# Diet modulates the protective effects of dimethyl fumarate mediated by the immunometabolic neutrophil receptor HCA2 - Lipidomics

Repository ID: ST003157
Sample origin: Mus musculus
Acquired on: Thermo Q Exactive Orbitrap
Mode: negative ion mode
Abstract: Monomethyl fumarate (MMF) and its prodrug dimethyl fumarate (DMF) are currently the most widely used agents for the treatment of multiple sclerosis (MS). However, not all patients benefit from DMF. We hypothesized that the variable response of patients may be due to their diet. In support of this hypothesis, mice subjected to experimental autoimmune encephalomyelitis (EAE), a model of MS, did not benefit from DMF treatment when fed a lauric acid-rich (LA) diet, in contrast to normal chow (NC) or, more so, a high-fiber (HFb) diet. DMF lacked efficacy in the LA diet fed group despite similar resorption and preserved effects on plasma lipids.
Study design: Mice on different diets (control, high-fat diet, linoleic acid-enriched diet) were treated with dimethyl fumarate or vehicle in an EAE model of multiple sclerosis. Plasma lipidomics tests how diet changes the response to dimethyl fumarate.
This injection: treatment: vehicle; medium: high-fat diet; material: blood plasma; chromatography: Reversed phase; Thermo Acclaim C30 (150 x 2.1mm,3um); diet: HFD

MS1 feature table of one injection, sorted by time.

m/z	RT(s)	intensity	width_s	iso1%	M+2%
599.532	825	1.9e5	12	43	32
794.575	825	1.4e5	15	47	17
805.649	825	9.0e4	19	-	-
854.633	825	6.0e4	13	-	-
723.541	825	5.1e4	10	59	-
1066.566	825	4.6e4	14	68	-
1212.584	825	3.6e4	16	66	-
800.614	825	3.5e4	27	-	-
1008.621	825	3.2e4	12	-	-
983.547	826	9.4e4	13	-	-
896.642	826	8.5e4	19	-	-
888.626	826	5.4e4	18	57	-
1187.511	826	3.8e4	9	87	-
943.677	828	8.6e4	17	75	-
1011.665	828	6.0e4	12	61	-
958.621	828	4.9e4	19	-	-
815.667	828	4.8e4	14	-	-
875.690	831	3.8e5	17	58	18
1047.627	831	3.5e5	17	52	18
890.633	831	3.2e5	20	48	36
816.617	831	2.6e5	14	46	37
1115.615	831	2.3e5	19	58	19
904.572	831	1.9e5	14	63	-
1183.602	831	1.8e5	19	49	20
870.672	831	1.6e5	10	60	-
894.628	831	1.4e5	12	54	-
1251.589	831	1.3e5	22	48	-
972.561	831	1.0e5	14	64	-
1646.979	831	9.1e4	14	112	-
1510.904	831	8.9e4	14	76	-
1040.549	831	8.6e4	14	58	-
1355.846	831	8.1e4	17	76	32
1319.578	831	7.8e4	19	-	-
1387.567	831	5.4e4	22	66	-
1108.536	831	4.8e4	9	-	-
1079.652	831	4.0e4	12	-	-
1455.556	831	3.7e4	22	73	-
1309.545	831	3.2e4	22	-	-
911.652	833	7.9e5	18	56	17
780.639	833	7.4e5	12	54	15
783.641	833	5.2e5	16	49	12
979.640	833	4.5e5	17	57	17
1469.396	833	2.2e5	10	51	-
754.579	833	1.8e5	14	48	-
1537.383	833	1.5e5	10	64	-
1605.370	833	1.2e5	10	65	-
1502.887	833	1.0e5	10	171	-
1550.898	833	9.3e4	14	71	29
1570.874	833	8.8e4	10	156	-
1673.361	833	7.6e4	10	78	-
1468.703	833	7.5e4	11	88	43
1074.822	833	6.4e4	10	-	-
1129.630	833	5.8e4	22	64	-
2268.541	833	5.3e4	11	-	-
1387.873	833	4.6e4	10	-	-
762.568	833	4.3e4	16	-	-
1037.596	833	4.3e4	10	-	-
1594.839	833	4.0e4	13	102	72
822.568	833	3.8e4	12	-	-
1224.769	833	3.6e4	10	-	-
970.616	833	3.3e4	18	-	-
888.683	836	7.9e5	11	58	15
1604.868	836	7.5e5	16	89	45
857.679	836	5.6e5	20	48	14
1672.857	836	3.8e5	16	80	41
878.653	836	2.0e5	11	45	40
1008.723	836	1.7e5	13	67	28
956.670	836	1.7e5	13	55	-
1740.845	836	1.3e5	16	116	53
926.918	836	1.2e5	16	85	-
610.581	836	1.0e5	11	-	-
905.673	836	1.0e5	11	59	-
892.924	836	9.3e4	14	91	-
960.912	836	9.1e4	14	97	-
993.655	836	9.0e4	18	65	-
962.720	836	8.8e4	11	54	-
932.709	836	7.8e4	9	-	-
994.906	836	7.4e4	16	95	-
1028.900	836	7.0e4	10	71	-
1808.834	836	6.9e4	16	90	58
656.587	836	6.5e4	11	48	-
1638.862	836	5.8e4	10	127	-
1076.711	836	5.7e4	16	60	-
1618.886	836	5.6e4	13	97	-
735.504	836	5.4e4	86	-	-
1469.743	836	5.4e4	11	-	-
1197.619	836	5.2e4	22	-	-
797.657	836	5.1e4	27	77	-
1686.875	836	4.9e4	13	93	-
1662.829	836	4.6e4	14	-	-
1062.893	836	4.1e4	16	111	-
1096.890	836	4.1e4	9	-	-
1707.352	836	4.0e4	10	-	-
367.225	836	4.0e4	11	-	-
976.647	836	4.0e4	16	-	-
1707.855	836	3.9e4	10	-	-
1553.864	836	3.8e4	11	-	-
1024.660	836	3.6e4	9	-	-
367.476	836	3.5e4	10	-	-
858.930	836	3.3e4	11	111	-
1689.848	836	3.3e4	11	-	-
1452.900	839	2.5e5	13	85	37
925.668	839	1.4e5	20	55	-
1061.642	839	7.3e4	20	65	-
802.489	839	5.5e4	86	48	-
824.471	839	4.2e4	79	-	-
1520.888	839	4.2e4	10	-	-
724.533	839	3.5e4	10	-	-
1219.811	841	9.1e4	10	62	-
714.608	841	4.6e4	10	-	-
750.548	841	3.1e4	12	-	-
896.584	842	9.4e4	12	63	-
789.651	842	6.0e4	12	49	-
790.545	842	5.2e4	10	48	-
986.653	842	4.6e4	14	-	-
985.651	842	4.4e4	12	-	-
624.561	842	3.2e4	10	-	-
846.567	844	5.6e5	12	52	16
1500.921	844	4.7e5	10	84	35
828.597	844	4.3e5	12	50	-
849.675	844	4.0e5	14	47	14
914.556	844	3.1e5	12	49	14
982.544	844	2.3e5	12	60	18
788.585	844	1.8e5	15	55	-
1050.532	844	1.7e5	12	61	20
918.664	844	1.7e5	19	51	-
873.676	844	1.4e5	17	54	-
1118.519	844	1.3e5	12	47	18
820.613	844	1.3e5	17	45	26
1186.507	844	8.5e4	12	62	-
917.661	844	7.5e4	22	-	-
1254.491	844	7.1e4	10	60	-
1568.909	844	6.9e4	12	71	-
964.573	844	5.1e4	10	52	-
1322.477	844	4.7e4	8	63	-
1032.561	844	4.3e4	10	64	-
1053.639	844	3.7e4	10	87	-
836.539	844	3.6e4	10	-	-
932.605	844	3.6e4	15	65	-
497.140	844	3.3e4	81	-	-
960.446	844	3.3e4	79	-	-
863.560	844	3.2e4	8	-	-
864.617	847	1.8e5	17	59	-
936.636	847	1.4e5	21	56	-
1072.611	847	7.2e4	19	53	-
1140.599	847	6.2e4	19	42	-
834.569	847	4.8e4	13	52	-
1208.587	847	4.1e4	17	65	-
1276.575	847	3.2e4	16	-	-
816.661	849	6.8e5	11	-	-
862.669	849	3.7e5	13	57	18
766.580	849	2.3e5	13	49	14
953.625	849	1.8e5	21	53	16
930.657	849	1.2e5	11	45	-
852.637	849	9.4e4	13	50	51
1004.624	849	9.4e4	19	48	-
808.626	849	6.4e4	23	-	-
1265.816	849	6.3e4	13	82	-
1293.564	849	5.2e4	17	55	-
1226.574	849	4.0e4	26	-	-
998.645	849	3.7e4	11	-	-
757.626	851	2.4e5	19	49	16
1089.601	851	1.2e5	19	52	17
1157.588	851	9.2e4	19	55	-
662.613	851	6.7e4	14	50	-
708.619	851	5.2e4	18	56	-
1361.552	851	3.7e4	17	-	-
885.639	853	3.6e5	21	46	14
1021.613	853	1.5e5	19	52	18
1178.784	853	4.7e4	8	56	-
870.568	855	5.0e5	10	54	-
846.627	855	4.4e5	23	49	15
938.556	855	3.1e5	10	52	-
908.644	855	2.8e5	21	55	-
1006.544	855	2.2e5	12	54	-
812.586	855	2.1e5	13	52	-
1074.531	855	1.6e5	12	65	23
1193.795	855	1.3e5	12	69	29
1142.518	855	1.2e5	10	51	23
1210.506	855	8.3e4	12	75	-
914.615	855	7.1e4	29	49	-
1225.576	855	6.9e4	19	-	-
1278.492	855	6.4e4	12	65	26
982.603	855	5.1e4	18	36	-
1050.591	855	4.4e4	18	42	-
880.572	855	4.2e4	11	-	-
892.458	855	4.2e4	77	-	-
1346.478	855	4.1e4	14	-	-
786.606	855	3.9e4	26	-	-
1044.621	855	3.8e4	16	64	-
1261.783	855	3.6e4	12	55	-
1414.464	855	3.4e4	14	-	-
1028.435	855	3.1e4	67	-	-
937.675	855	3.1e4	14	51	-
974.577	857	1.2e5	12	59	22
1042.564	857	1.0e5	14	58	18
1110.552	857	6.8e4	14	58	-
1147.788	857	6.4e4	12	68	-
976.634	857	5.5e4	16	61	-
1250.596	857	4.2e4	17	-	-
